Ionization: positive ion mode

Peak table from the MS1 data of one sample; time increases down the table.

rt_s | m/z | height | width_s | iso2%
4 | 140.966 | 9.9e0 | 3 | -
7 | 135.951 | 1.3e1 | 4 | -
9 | 145.930 | 2.3e1 | 4 | -
9 | 112.960 | 1.3e1 | 9 | -
10 | 159.967 | 1.2e1 | 7 | -
10 | 111.981 | 9.8e0 | 4 | -
10 | 195.913 | 1.1e1 | 5 | -
12 | 143.963 | 1.9e1 | 6 | -
12 | 139.967 | 1.2e1 | 6 | -
16 | 130.972 | 5.6e1 | 7 | -
17 | 118.947 | 1.3e1 | 5 | -
17 | 142.963 | 1.3e1 | 7 | -
18 | 145.938 | 2.8e1 | 6 | -
18 | 258.874 | 1.5e1 | 4 | -
19 | 135.948 | 1.1e1 | 14 | -
21 | 117.939 | 2.5e1 | 12 | -
21 | 114.979 | 1.1e1 | 6 | -
22 | 143.966 | 2.6e1 | 5 | -
22 | 135.947 | 1.7e1 | 2 | -
22 | 102.025 | 1.0e1 | 2 | -
23 | 145.931 | 2.4e1 | 7 | -
23 | 139.965 | 1.0e1 | 6 | -
24 | 186.961 | 3.2e1 | 3 | -
24 | 182.975 | 1.4e1 | 7 | -
25 | 130.970 | 4.9e1 | 4 | -
26 | 143.962 | 2.2e1 | 3 | -
27 | 139.975 | 1.8e1 | 4 | -
27 | 112.966 | 1.6e1 | 14 | -
28 | 117.944 | 2.8e1 | 6 | -
28 | 158.002 | 2.0e1 | 12 | -
28 | 118.950 | 1.5e1 | 8 | -
28 | 102.020 | 1.4e1 | 4 | -
32 | 117.941 | 3.0e1 | 7 | -
33 | 102.022 | 1.3e1 | 3 | -
36 | 142.967 | 1.2e1 | 5 | -
37 | 143.965 | 2.8e1 | 9 | -
38 | 130.972 | 4.9e1 | 3 | -
41 | 146.168 | 5.8e1 | 4 | -
42 | 298.930 | 4.3e1 | 5 | -
42 | 417.835 | 3.8e1 | 2 | -
42 | 105.010 | 3.6e1 | 5 | -
42 | 725.824 | 3.6e1 | 3 | -
42 | 153.035 | 2.5e1 | 3 | -
42 | 129.144 | 1.3e1 | 5 | -
43 | 498.877 | 6.5e1 | 4 | -
43 | 231.923 | 5.9e1 | 4 | -
43 | 497.882 | 5.7e1 | 3 | -
43 | 868.770 | 5.2e1 | 4 | -
43 | 271.941 | 4.3e1 | 3 | -
43 | 681.764 | 4.3e1 | 3 | -
43 | 680.785 | 3.2e1 | 3 | -
43 | 152.037 | 2.9e1 | 2 | -
43 | 811.773 | 2.2e1 | 3 | -
43 | 956.728 | 1.8e1 | 4 | -
43 | 215.911 | 5.6e1 | 5 | -
43 | 100.031 | 5.4e1 | 4 | -
43 | 583.856 | 5.0e1 | 3 | -
43 | 585.853 | 4.9e1 | 4 | -
43 | 110.683 | 4.8e1 | 3 | -
43 | 757.789 | 4.4e1 | 2 | -
43 | 110.322 | 4.3e1 | 3 | -
43 | 123.046 | 4.3e1 | 4 | -
43 | 682.777 | 4.2e1 | 3 | -
43 | 727.808 | 4.0e1 | 3 | -
43 | 785.764 | 3.3e1 | 3 | -
43 | 222.905 | 3.3e1 | 3 | -
43 | 872.735 | 2.8e1 | 3 | -
43 | 941.717 | 2.5e1 | 2 | -
43 | 567.809 | 2.4e1 | 4 | -
43 | 327.888 | 2.4e1 | 3 | -
43 | 940.699 | 1.6e1 | 3 | -
44 | 614.839 | 6.5e1 | 4 | -
44 | 444.813 | 6.4e1 | 3 | -
44 | 112.973 | 6.2e1 | 4 | -
44 | 451.877 | 5.6e1 | 3 | -
44 | 263.929 | 4.5e1 | 3 | -
44 | 483.823 | 3.9e1 | 3 | -
44 | 454.866 | 3.7e1 | 4 | -
44 | 698.805 | 2.8e1 | 4 | -
44 | 758.769 | 2.6e1 | 4 | -
44 | 355.915 | 2.2e1 | 4 | -
44 | 656.805 | 1.5e1 | 3 | -
44 | 1043.697 | 1.3e1 | 3 | -
44 | 232.921 | 3.9e1 | 4 | -
44 | 115.994 | 3.3e1 | 4 | -
44 | 500.859 | 2.6e1 | 4 | -
45 | 256.932 | 4.7e1 | 3 | -
50 | 133.064 | 6.4e1 | 3 | -
51 | 305.119 | 5.9e1 | 4 | -
51 | 214.057 | 5.7e1 | 2 | -
51 | 788.737 | 2.2e1 | 3 | -
52 | 176.104 | 3.7e1 | 3 | -
52 | 159.079 | 4.5e1 | 3 | -
54 | 204.871 | 2.8e1 | 3 | -
55 | 193.070 | 2.9e1 | 3 | -
55 | 184.074 | 2.2e1 | 5 | -
56 | 109.034 | 5.4e1 | 2 | -
56 | 1027.281 | 5.0e1 | 2 | -
56 | 603.115 | 2.8e1 | 2 | -
56 | 1021.243 | 5.0e1 | 3 | -
56 | 106.056 | 3.5e1 | 11 | -
56 | 338.082 | 3.4e1 | 3 | -
56 | 115.044 | 2.9e1 | 4 | -
57 | 673.135 | 6.3e1 | 5 | -
57 | 835.202 | 6.3e1 | 2 | -
57 | 1750.885 | 5.9e1 | 3 | -
57 | 783.148 | 5.8e1 | 5 | -
57 | 322.075 | 5.4e1 | 3 | -
57 | 850.696 | 4.1e1 | 2 | -
57 | 1038.764 | 3.1e1 | 3 | -
57 | 1192.781 | 2.3e1 | 2 | -
57 | 381.525 | 5.9e1 | 4 | -
57 | 525.630 | 5.4e1 | 8 | -
58 | 576.063 | 5.8e1 | 10 | -
58 | 264.015 | 3.7e1 | 6 | -
58 | 807.123 | 2.6e1 | 4 | -
58 | 775.076 | 5.5e1 | 6 | -
58 | 553.023 | 4.7e1 | 4 | -
58 | 1481.218 | 4.2e1 | 3 | -
58 | 354.085 | 3.6e1 | 4 | -
59 | 1543.234 | 5.6e1 | 5 | -
59 | 499.081 | 4.6e1 | 3 | -
59 | 1203.152 | 2.0e1 | 7 | -
59 | 806.120 | 2.7e1 | 5 | -
59 | 801.075 | 1.8e1 | 4 | -
60 | 837.067 | 6.0e1 | 8 | -
60 | 1201.154 | 5.7e1 | 5 | -
60 | 805.130 | 5.7e1 | 8 | -
60 | 861.067 | 4.2e1 | 4 | -
60 | 509.002 | 2.8e1 | 4 | -
60 | 841.139 | 2.4e1 | 4 | -
60 | 874.021 | 4.2e1 | 4 | -
60 | 1588.173 | 1.7e1 | 4 | -
60 | 501.068 | 1.2e1 | 5 | -
61 | 740.104 | 2.3e1 | 7 | -
61 | 778.095 | 1.7e1 | 5 | -
61 | 517.979 | 2.3e1 | 4 | -
62 | 836.061 | 4.6e1 | 6 | -
62 | 279.038 | 3.4e1 | 4 | -
62 | 494.995 | 3.0e1 | 2 | -
62 | 577.061 | 2.4e1 | 8 | -
62 | 943.099 | 2.2e1 | 5 | -
62 | 673.120 | 1.1e1 | 3 | -
62 | 601.037 | 4.6e1 | 8 | -
62 | 569.075 | 4.4e1 | 3 | -
62 | 541.105 | 3.3e1 | 4 | -
62 | 741.088 | 1.9e1 | 5 | -
62 | 116.039 | 1.7e1 | 10 | -
62 | 968.106 | 1.4e1 | 3 | -
63 | 261.031 | 3.4e1 | 8 | -
63 | 839.084 | 1.9e1 | 5 | -
63 | 967.138 | 1.6e1 | 3 | -
63 | 113.970 | 1.4e1 | 5 | -
63 | 163.060 | 1.4e1 | 4 | -
63 | 414.028 | 3.0e1 | 7 | -
63 | 455.086 | 2.2e1 | 4 | -
63 | 486.019 | 2.1e1 | 4 | -
63 | 141.021 | 1.9e1 | 4 | -
64 | 275.986 | 5.3e1 | 14 | -
64 | 838.070 | 2.1e1 | 3 | -
64 | 980.049 | 1.4e1 | 4 | -
65 | 280.938 | 4.9e1 | 8 | -
65 | 477.126 | 1.7e1 | 4 | -
65 | 113.029 | 2.5e1 | 12 | -
65 | 125.028 | 2.2e1 | 9 | -
65 | 141.962 | 1.3e1 | 5 | -
66 | 131.047 | 1.7e1 | 3 | -
66 | 306.124 | 1.4e1 | 4 | -
67 | 152.058 | 2.1e1 | 6 | -
68 | 118.093 | 4.2e1 | 4 | -
68 | 210.946 | 1.6e1 | 4 | -
68 | 533.034 | 1.5e1 | 7 | -
68 | 189.040 | 1.4e1 | 3 | -
68 | 130.970 | 1.1e1 | 4 | -
68 | 147.078 | 5.7e1 | 9 | -
69 | 530.011 | 1.0e1 | 4 | -
70 | 396.015 | 6.5e1 | 11 | -
70 | 601.018 | 2.7e1 | 5 | -
70 | 543.095 | 6.0e1 | 5 | -
70 | 141.961 | 2.2e1 | 5 | -
71 | 116.077 | 1.5e1 | 9 | -
71 | 138.061 | 1.3e1 | 7 | -
71 | 130.974 | 1.3e1 | 6 | -
72 | 113.966 | 1.6e1 | 2 | -
72 | 163.060 | 1.0e1 | 5 | -
72 | 129.024 | 1.0e1 | 5 | -
72 | 486.000 | 1.8e1 | 3 | -
72 | 123.060 | 1.2e1 | 4 | -
73 | 145.053 | 2.3e1 | 11 | -
73 | 115.046 | 1.4e1 | 4 | -
73 | 576.050 | 1.8e1 | 5 | -
73 | 120.067 | 1.0e1 | 5 | -
74 | 113.970 | 2.1e1 | 9 | -
74 | 109.035 | 1.1e1 | 4 | -
74 | 128.952 | 1.4e1 | 8 | -
74 | 110.014 | 1.0e1 | 4 | -
77 | 102.056 | 1.0e1 | 6 | -
77 | 570.032 | 1.0e1 | 5 | -
77 | 158.966 | 2.5e1 | 8 | -
78 | 396.021 | 4.3e1 | 6 | -
78 | 133.061 | 2.1e1 | 9 | -
78 | 157.011 | 1.9e1 | 7 | -
78 | 439.998 | 1.0e1 | 4 | -
79 | 112.055 | 4.1e1 | 2 | -
79 | 116.076 | 1.6e1 | 6 | -
79 | 130.092 | 1.4e1 | 2 | -
80 | 136.066 | 5.5e1 | 4 | -
80 | 364.049 | 4.9e1 | 3 | -
80 | 124.044 | 6.5e1 | 3 | -
80 | 147.082 | 2.3e1 | 4 | -
80 | 406.979 | 1.5e1 | 5 | -
81 | 169.011 | 4.2e1 | 4 | -
81 | 175.114 | 1.7e1 | 3 | -
81 | 158.962 | 1.5e1 | 4 | -
82 | 451.974 | 1.7e1 | 4 | -
82 | 130.972 | 1.4e1 | 6 | -
82 | 141.964 | 3.2e1 | 6 | -
83 | 128.955 | 1.5e1 | 4 | -
83 | 317.919 | 1.4e1 | 3 | -
84 | 433.953 | 3.7e1 | 4 | -
84 | 134.047 | 2.1e1 | 9 | -
84 | 145.012 | 2.0e1 | 5 | -
84 | 401.932 | 5.1e1 | 5 | -
84 | 263.014 | 2.6e1 | 3 | -
84 | 570.015 | 2.1e1 | 5 | -
84 | 102.062 | 1.8e1 | 6 | -
85 | 269.964 | 4.6e1 | 6 | -
85 | 492.156 | 2.5e1 | 5 | -
86 | 175.023 | 4.4e1 | 8 | -
86 | 407.984 | 3.2e1 | 6 | -
86 | 151.067 | 2.4e1 | 3 | -
86 | 369.945 | 2.0e1 | 5 | -
86 | 305.978 | 9.8e0 | 3 | -
86 | 431.946 | 4.4e1 | 5 | -
86 | 104.111 | 2.8e1 | 3 | -
86 | 465.942 | 2.1e1 | 5 | -
86 | 123.059 | 2.0e1 | 7 | -
87 | 544.037 | 2.0e1 | 6 | -
87 | 447.947 | 1.8e1 | 6 | -
88 | 307.069 | 2.2e1 | 7 | -
88 | 299.963 | 1.8e1 | 3 | -
89 | 446.972 | 2.1e1 | 4 | -
89 | 457.949 | 1.4e1 | 5 | -
89 | 187.106 | 1.2e1 | 4 | -
89 | 464.966 | 3.3e1 | 7 | -
89 | 104.115 | 2.3e1 | 5 | -
89 | 664.075 | 1.5e1 | 7 | -
89 | 360.142 | 1.2e1 | 3 | -
90 | 228.048 | 5.5e1 | 7 | -
90 | 589.025 | 2.9e1 | 4 | -
90 | 227.014 | 5.8e1 | 7 | -
91 | 244.984 | 3.8e1 | 4 | -
91 | 123.013 | 3.4e1 | 6 | -
92 | 451.959 | 2.3e1 | 5 | -
92 | 446.969 | 2.2e1 | 4 | -
92 | 442.952 | 1.6e1 | 4 | -
92 | 223.058 | 1.5e1 | 4 | -
92 | 425.987 | 1.5e1 | 4 | -
92 | 157.014 | 4.7e1 | 9 | -
93 | 409.003 | 6.2e1 | 6 | -
93 | 440.952 | 4.4e1 | 4 | -
93 | 439.974 | 4.3e1 | 7 | -
93 | 189.121 | 2.8e1 | 5 | -
93 | 335.932 | 2.3e1 | 9 | -
93 | 591.040 | 1.7e1 | 7 | -
93 | 111.014 | 5.2e1 | 9 | -
93 | 391.972 | 2.9e1 | 3 | -
93 | 481.984 | 2.7e1 | 5 | -
93 | 263.944 | 2.6e1 | 4 | -
94 | 275.012 | 5.0e1 | 5 | -
94 | 201.035 | 3.4e1 | 4 | -
94 | 588.020 | 2.6e1 | 11 | -
94 | 215.020 | 2.0e1 | 4 | -
94 | 426.993 | 1.2e1 | 6 | -
94 | 230.993 | 4.1e1 | 4 | -
94 | 187.101 | 1.5e1 | 7 | -
95 | 150.064 | 1.1e1 | 4 | -
95 | 453.019 | 2.2e1 | 3 | -
95 | 109.034 | 1.5e1 | 4 | -
96 | 155.035 | 5.2e1 | 8 | -
96 | 229.154 | 3.0e1 | 5 | -
96 | 406.121 | 2.5e1 | 5 | -
96 | 104.110 | 2.2e1 | 7 | -
96 | 147.077 | 1.8e1 | 4 | -
96 | 397.033 | 1.2e1 | 4 | -
96 | 525.980 | 1.1e1 | 4 | -
97 | 382.069 | 1.4e1 | 4 | -
98 | 188.092 | 1.2e1 | 6 | -
98 | 128.046 | 1.0e1 | 5 | -
99 | 148.062 | 1.9e1 | 5 | -
99 | 569.092 | 1.1e1 | 4 | -
100 | 175.110 | 1.7e1 | 6 | -
100 | 272.564 | 1.3e1 | 6 | -
100 | 153.044 | 1.1e1 | 7 | -
100 | 415.067 | 2.7e1 | 4 | -
100 | 273.952 | 1.1e1 | 4 | -
101 | 363.531 | 1.4e1 | 7 | -
101 | 189.040 | 1.0e1 | 2 | -
102 | 128.956 | 2.1e1 | 6 | -
102 | 346.116 | 2.0e1 | 6 | -
102 | 139.016 | 1.6e1 | 3 | -
102 | 568.105 | 5.2e1 | 5 | -
102 | 228.966 | 4.2e1 | 7 | -
102 | 348.059 | 4.1e1 | 6 | -
103 | 415.083 | 2.0e1 | 3 | -
103 | 187.104 | 1.5e1 | 4 | -
103 | 147.083 | 1.1e1 | 6 | -
103 | 256.124 | 2.7e1 | 5 | -
103 | 120.063 | 1.4e1 | 6 | -
105 | 115.043 | 1.3e1 | 9 | -
106 | 141.965 | 4.7e1 | 7 | -
107 | 127.041 | 3.4e1 | 3 | -
107 | 152.063 | 1.2e1 | 7 | -
107 | 102.063 | 1.2e1 | 6 | -
107 | 212.050 | 1.1e1 | 4 | -
107 | 172.062 | 5.1e1 | 5 | -
108 | 538.097 | 6.0e1 | 3 | -
108 | 698.044 | 1.9e1 | 4 | -
108 | 131.053 | 1.6e1 | 4 | -
108 | 165.053 | 1.3e1 | 4 | -
108 | 114.976 | 1.0e1 | 8 | -
108 | 190.070 | 6.0e1 | 4 | -
108 | 290.559 | 3.1e1 | 3 | -
108 | 148.062 | 3.0e1 | 5 | -
108 | 257.557 | 2.4e1 | 4 | -
108 | 106.055 | 1.8e1 | 4 | -
109 | 313.555 | 3.2e1 | 3 | -
109 | 516.085 | 2.4e1 | 4 | -
109 | 348.525 | 1.1e1 | 4 | -
109 | 293.022 | 1.1e1 | 5 | -
109 | 128.952 | 2.1e1 | 8 | -
110 | 635.143 | 2.5e1 | 3 | -
110 | 344.991 | 1.7e1 | 5 | -
110 | 245.072 | 6.0e1 | 5 | -
110 | 374.109 | 1.5e1 | 7 | -
111 | 420.161 | 2.4e1 | 3 | -
111 | 145.053 | 1.4e1 | 7 | -
111 | 507.069 | 1.1e1 | 2 | -
111 | 229.153 | 4.3e1 | 6 | -
111 | 283.123 | 1.7e1 | 4 | -
112 | 205.117 | 3.0e1 | 3 | -
112 | 137.077 | 2.6e1 | 4 | -
112 | 382.050 | 1.1e1 | 6 | -
112 | 127.044 | 1.1e1 | 5 | -
113 | 189.955 | 3.9e1 | 4 | -
113 | 213.981 | 3.4e1 | 4 | -
113 | 615.125 | 3.0e1 | 4 | -
113 | 450.166 | 2.8e1 | 3 | -
114 | 241.149 | 4.3e1 | 11 | -
114 | 119.052 | 4.1e1 | 3 | -
114 | 213.975 | 3.0e1 | 5 | -
114 | 148.059 | 1.8e1 | 2 | -
114 | 188.998 | 1.5e1 | 3 | -
114 | 260.159 | 3.8e1 | 4 | -
114 | 221.089 | 3.5e1 | 4 | -
114 | 175.085 | 1.2e1 | 4 | -
116 | 233.144 | 4.7e1 | 3 | -
116 | 142.054 | 2.3e1 | 4 | -
116 | 189.120 | 4.5e1 | 3 | -
117 | 128.958 | 2.4e1 | 4 | -
118 | 462.224 | 3.9e1 | 3 | -
118 | 114.980 | 1.2e1 | 9 | -
118 | 121.069 | 6.1e1 | 4 | -
119 | 229.151 | 3.2e1 | 5 | -
119 | 158.001 | 1.6e1 | 7 | -
119 | 237.086 | 1.1e1 | 4 | -
120 | 311.114 | 2.3e1 | 4 | -
120 | 307.073 | 1.5e1 | 3 | -
120 | 219.132 | 3.7e1 | 3 | -
121 | 649.180 | 2.9e1 | 4 | -
121 | 130.057 | 1.1e1 | 6 | -
122 | 116.077 | 2.6e1 | 5 | -
122 | 516.186 | 2.0e1 | 4 | -
122 | 308.095 | 1.3e1 | 5 | -
123 | 288.193 | 3.0e1 | 4 | -
123 | 116.074 | 2.7e1 | 7 | -
123 | 258.133 | 2.4e1 | 5 | -
123 | 516.203 | 2.2e1 | 3 | -
123 | 133.108 | 6.5e1 | 3 | -
123 | 474.194 | 3.3e1 | 5 | -
124 | 112.957 | 1.1e1 | 3 | -
124 | 102.017 | 1.1e1 | 4 | -
125 | 450.095 | 3.5e1 | 3 | -
126 | 130.007 | 1.1e1 | 5 | -
127 | 111.023 | 1.3e1 | 5 | -
128 | 143.961 | 1.4e1 | 5 | -
130 | 478.084 | 5.0e1 | 3 | -
130 | 203.140 | 2.8e1 | 3 | -
130 | 338.063 | 2.3e1 | 4 | -
131 | 102.020 | 1.2e1 | 4 | -
131 | 158.964 | 6.3e1 | 19 | -
131 | 128.955 | 3.6e1 | 11 | -
131 | 481.075 | 3.1e1 | 3 | -
131 | 130.056 | 1.5e1 | 6 | -
132 | 221.092 | 3.4e1 | 3 | -
132 | 141.963 | 5.4e1 | 22 | -
132 | 132.105 | 1.3e1 | 6 | -
132 | 136.067 | 1.3e1 | 5 | -
133 | 186.961 | 2.1e1 | 3 | -
133 | 111.986 | 1.3e1 | 5 | -
